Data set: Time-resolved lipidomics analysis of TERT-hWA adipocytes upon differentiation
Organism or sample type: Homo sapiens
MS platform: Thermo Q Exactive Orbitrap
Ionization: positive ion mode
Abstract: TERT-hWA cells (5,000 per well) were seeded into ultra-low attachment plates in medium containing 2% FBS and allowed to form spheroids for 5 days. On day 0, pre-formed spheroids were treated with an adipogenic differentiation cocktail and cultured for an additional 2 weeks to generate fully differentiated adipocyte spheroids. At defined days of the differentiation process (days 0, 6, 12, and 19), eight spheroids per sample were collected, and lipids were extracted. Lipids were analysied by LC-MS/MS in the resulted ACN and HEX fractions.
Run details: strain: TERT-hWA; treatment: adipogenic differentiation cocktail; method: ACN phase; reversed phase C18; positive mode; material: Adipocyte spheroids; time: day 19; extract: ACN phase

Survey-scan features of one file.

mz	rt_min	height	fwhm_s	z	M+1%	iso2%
368.810	2.30	2.6e4	90	-	-	-
602.430	2.30	2.5e4	29	-	-	-
266.139	2.30	2.1e4	67	-	-	-
283.890	2.30	1.9e4	80	-	-	-
376.285	2.34	1.2e5	11	-	-	-
808.543	2.34	9.9e4	11	-	-	-
470.351	2.34	5.0e4	32	-	-	-
328.285	2.34	4.2e4	211	-	-	-
482.856	2.34	3.6e4	229	-	-	-
558.403	2.34	3.5e4	35	-	-	-
378.839	2.34	3.4e4	179	-	-	-
462.147	2.34	2.5e4	67	-	-	-
536.893	2.34	2.4e4	19	-	-	-
273.861	2.34	2.1e4	21	-	-	-
360.239	2.34	2.1e4	45	-	-	-
573.304	2.39	1.4e5	8	-	-	-
378.322	2.39	1.3e5	21	-	-	-
485.357	2.39	1.2e5	13	-	-	-
350.290	2.39	7.6e4	11	-	-	-
507.370	2.39	7.2e4	13	-	-	-
498.401	2.39	4.7e4	13	-	-	-
420.260	2.39	3.7e4	29	-	-	-
258.243	2.39	3.6e4	16	-	-	-
404.821	2.39	3.4e4	133	-	-	-
420.825	2.39	2.4e4	64	-	-	-
544.341	2.43	1.1e5	16	1	41	-
764.516	2.43	1.1e5	11	-	-	-
318.264	2.43	7.7e4	8	-	-	-
323.221	2.43	4.9e4	27	-	-	-
334.295	2.43	3.9e4	66	-	-	-
394.297	2.43	3.3e4	13	-	-	-
514.878	2.43	2.9e4	53	-	-	-
420.812	2.43	2.4e4	85	-	-	-
292.212	2.43	2.2e4	56	-	-	-
463.343	2.48	1.4e5	11	-	-	-
530.406	2.48	7.4e4	11	-	-	-
429.319	2.48	5.8e4	11	-	-	-
454.375	2.48	3.8e4	27	-	-	-
790.589	2.48	3.0e4	50	-	-	-
280.891	2.48	1.8e4	19	-	-	-
441.331	2.52	1.4e5	11	-	-	-
584.438	2.52	6.1e4	11	-	-	-
293.248	2.52	2.2e4	37	-	-	-
304.895	2.56	1.4e5	289	-	-	-
419.317	2.56	1.3e5	11	-	-	-
520.341	2.56	1.2e5	21	1	27	-
820.600	2.56	1.0e5	16	-	-	-
570.357	2.56	9.8e4	13	-	-	-
356.389	2.56	7.3e4	19	-	-	-
342.301	2.56	7.2e4	112	-	-	-
309.204	2.56	5.3e4	24	-	-	-
336.290	2.56	5.1e4	32	-	-	-
410.348	2.56	3.8e4	27	-	-	-
273.225	2.56	3.3e4	16	-	-	-
348.275	2.56	2.4e4	29	-	-	-
634.802	2.56	2.2e4	42	-	-	-
834.616	2.56	2.1e4	21	-	-	-
288.922	2.61	1.3e5	286	-	-	-
376.343	2.61	1.1e5	11	-	-	-
540.412	2.61	8.5e4	11	-	-	-
397.294	2.61	6.0e4	11	-	-	-
340.249	2.61	4.1e4	16	-	-	-
291.232	2.61	3.2e4	61	-	-	-
366.322	2.61	3.1e4	16	-	-	-
566.815	2.61	3.0e4	192	-	-	-
287.201	2.61	1.9e4	29	-	-	-
385.179	2.65	1.1e5	19	-	-	-
341.267	2.65	5.9e4	11	-	-	-
311.221	2.65	3.6e4	24	-	-	-
368.316	2.65	3.5e4	16	-	-	-
454.329	2.65	2.5e4	11	-	-	-
390.300	2.65	2.1e4	16	-	-	-
496.385	2.70	1.2e5	11	-	-	-
380.280	2.70	9.4e4	13	-	-	-
504.307	2.70	9.1e4	13	-	-	-
560.416	2.70	3.1e4	13	-	-	-
307.190	2.70	2.4e4	21	-	-	-
302.269	2.70	1.8e4	21	-	-	-
354.301	2.74	1.8e5	13	-	-	-
326.269	2.74	1.7e5	13	-	-	-
352.249	2.74	5.2e4	13	-	-	-
746.563	2.74	4.1e4	77	-	-	-
276.262	2.74	2.9e4	18	-	-	-
703.541	2.74	2.4e4	50	-	-	-
290.135	2.74	1.9e4	50	-	-	-
538.801	2.74	1.9e4	26	-	-	-
452.359	2.79	1.3e5	13	-	-	-
415.187	2.79	6.0e4	488	-	-	-
430.841	2.79	5.6e4	251	-	-	-
451.326	2.79	3.2e4	96	-	-	-
285.243	2.79	2.9e4	80	-	-	-
536.804	2.79	2.3e4	61	-	-	-
267.232	2.79	2.3e4	24	-	-	-
306.852	2.83	1.1e5	315	-	-	-
515.385	2.83	5.2e4	16	-	-	-
482.370	2.83	4.2e4	16	-	-	-
516.389	2.83	3.5e4	18	-	-	-
350.254	2.83	1.9e4	16	-	-	-
508.342	2.87	5.9e4	16	-	-	-
466.330	2.87	5.6e4	24	-	-	-
418.353	2.87	4.9e4	11	-	-	-
472.364	2.87	2.8e4	10	-	-	-
408.333	2.92	1.5e5	13	-	-	-
546.357	2.92	5.4e4	16	-	-	-
344.316	2.92	5.1e4	58	-	-	-
299.258	2.92	4.6e4	138	-	-	-
395.277	2.92	3.7e4	11	-	-	-
436.364	2.92	3.2e4	11	-	-	-
343.227	2.96	9.8e4	8	-	-	-
378.301	2.96	6.8e4	13	-	-	-
374.840	2.96	4.8e4	371	1	40	-
380.199	2.96	4.3e4	77	-	-	-
315.232	2.96	4.0e4	13	-	-	-
428.338	2.96	3.2e4	16	-	-	-
252.050	2.96	2.9e4	51	-	-	-
364.176	2.96	2.4e4	27	-	-	-
391.108	2.96	2.4e4	26	-	-	-
368.872	2.96	1.7e4	19	-	-	-
402.359	3.00	9.9e4	16	-	-	-
422.348	3.00	3.5e4	11	-	-	-
321.241	3.00	2.8e4	24	-	-	-
399.359	3.05	9.7e4	11	-	-	-
356.910	3.05	7.4e4	299	-	-	-
702.537	3.05	5.9e4	82	-	-	-
492.885	3.05	4.5e4	240	-	-	-
310.851	3.05	3.9e4	160	-	-	-
400.343	3.05	3.0e4	11	-	-	-
550.844	3.05	2.5e4	58	-	-	-
301.901	3.05	2.2e4	77	-	-	-
332.840	3.05	2.1e4	24	-	-	-
432.838	3.05	2.1e4	19	-	-	-
392.337	3.09	5.4e4	37	-	-	-
620.777	3.09	2.6e4	53	-	-	-
401.233	3.14	6.3e4	11	-	-	-
498.828	3.14	4.5e4	221	-	-	-
659.514	3.14	3.6e4	120	-	-	-
500.787	3.14	2.1e4	32	-	-	-
502.317	3.18	1.2e5	8	-	-	-
615.488	3.18	5.3e4	125	-	-	-
335.256	3.18	2.5e4	16	-	-	-
335.335	3.23	7.5e4	59	-	-	-
360.363	3.23	6.5e4	13	-	-	-
298.347	3.23	4.7e4	208	-	-	-
394.296	3.23	3.7e4	27	-	-	-
828.811	3.23	2.0e4	27	-	-	-
329.245	3.27	1.4e5	13	-	-	-
399.395	3.27	1.1e5	13	-	-	-
376.319	3.27	1.1e5	16	-	-	-
336.326	3.27	9.7e4	13	-	-	-
320.280	3.27	7.7e4	13	-	-	-
348.311	3.27	7.1e4	13	-	-	-
289.253	3.27	6.6e4	13	-	-	-
336.290	3.27	3.0e4	13	-	-	-
750.794	3.27	2.6e4	32	-	-	-
342.337	3.27	2.5e4	27	-	-	-
328.358	3.31	1.6e5	200	1	28	-
586.310	3.31	9.2e4	13	-	-	-
571.462	3.31	7.9e4	144	-	-	-
446.290	3.31	4.3e4	13	-	-	-
422.348	3.31	3.2e4	67	-	-	-
405.264	3.31	3.0e4	37	-	-	-
514.815	3.31	2.9e4	88	-	-	-
308.207	3.31	2.7e4	53	-	-	-
454.328	3.31	2.3e4	13	-	-	-
564.814	3.31	2.1e4	27	-	-	-
284.222	3.31	2.0e4	27	-	-	-
529.367	3.36	1.8e5	27	-	-	-
516.391	3.36	9.3e4	11	-	-	-
450.322	3.36	9.1e4	157	-	-	-
307.304	3.36	6.8e4	64	-	-	-
555.397	3.36	4.4e4	24	-	-	-
534.296	3.36	4.2e4	11	-	-	-
268.155	3.36	3.5e4	50	-	-	-
427.246	3.36	3.3e4	75	-	-	-
318.166	3.36	3.2e4	155	-	-	-
432.799	3.36	3.0e4	192	-	-	-
272.945	3.36	2.9e4	58	-	-	-
550.376	3.40	1.8e5	16	-	-	-
687.357	3.40	1.1e5	14	-	-	-
567.356	3.40	1.1e5	14	-	-	-
527.387	3.40	1.0e5	11	-	-	-
671.331	3.40	6.9e4	14	-	-	-
609.341	3.40	6.8e4	14	-	-	-
755.343	3.40	6.0e4	14	-	-	-
649.348	3.40	4.7e4	11	-	-	-
273.221	3.40	4.1e4	32	-	-	-
385.154	3.40	3.6e4	101	-	-	-
276.217	3.40	3.5e4	157	-	-	-
355.282	3.40	3.4e4	80	-	-	-
446.827	3.40	3.3e4	141	-	-	-
453.341	3.40	3.3e4	130	-	-	-
267.159	3.40	3.2e4	144	-	-	-
457.278	3.40	3.0e4	38	-	-	-
436.364	3.40	2.8e4	32	-	-	-
294.191	3.40	2.7e4	35	-	-	-
629.370	3.40	2.1e4	27	-	-	-
333.300	3.45	1.3e5	75	1	23	-
432.369	3.45	7.0e4	19	-	-	-
422.291	3.45	5.8e4	163	-	-	-
356.316	3.45	4.8e4	35	-	-	-
